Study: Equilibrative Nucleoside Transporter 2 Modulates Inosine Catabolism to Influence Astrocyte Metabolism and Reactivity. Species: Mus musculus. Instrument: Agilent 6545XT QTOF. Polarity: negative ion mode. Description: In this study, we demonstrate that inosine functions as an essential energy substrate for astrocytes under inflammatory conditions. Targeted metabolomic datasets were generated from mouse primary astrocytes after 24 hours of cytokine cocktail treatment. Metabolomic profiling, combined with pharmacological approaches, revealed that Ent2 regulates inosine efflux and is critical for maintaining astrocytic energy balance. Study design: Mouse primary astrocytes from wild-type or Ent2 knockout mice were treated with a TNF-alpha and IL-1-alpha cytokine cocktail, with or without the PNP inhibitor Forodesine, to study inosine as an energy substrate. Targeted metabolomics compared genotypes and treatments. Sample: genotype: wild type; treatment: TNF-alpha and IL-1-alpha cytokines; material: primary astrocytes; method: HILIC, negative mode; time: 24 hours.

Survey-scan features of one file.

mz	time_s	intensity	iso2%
119.0	318	2.0e3	-
173.0	319	1.5e3	-
197.0	319	7.1e2	-
445.1	320	2.5e3	-
565.0	320	7.3e2	-
347.0	321	1.4e4	-
385.0	321	8.6e2	-
154.9	322	1.3e3	-
59.0	322	6.2e2	-
136.9	322	4.2e2	-
165.0	324	5.4e2	-
229.0	324	5.2e2	-
178.9	325	7.2e2	-
428.9	326	7.4e2	-
154.0	326	4.6e2	-
99.0	326	8.9e2	-
296.9	326	7.5e2	-
234.9	326	5.6e2	-
79.0	327	4.7e5	-
97.0	327	1.5e5	-
194.9	327	1.8e4	-
236.9	327	4.4e3	-
292.9	327	3.9e3	-
278.9	327	2.9e3	-
63.0	327	2.7e3	-
354.1	327	2.1e3	-
174.9	327	1.5e3	-
254.9	327	1.3e3	-
414.8	327	1.3e3	-
390.9	327	1.1e3	-
156.9	327	1.1e3	-
334.9	327	9.2e2	-
260.9	327	4.9e2	-
526.8	327	4.0e2	-
176.9	327	8.2e3	-
330.9	327	9.7e2	-
158.9	327	7.6e2	-
199.0	327	5.3e2	-
314.9	327	5.1e2	-
314.9	327	4.9e2	-
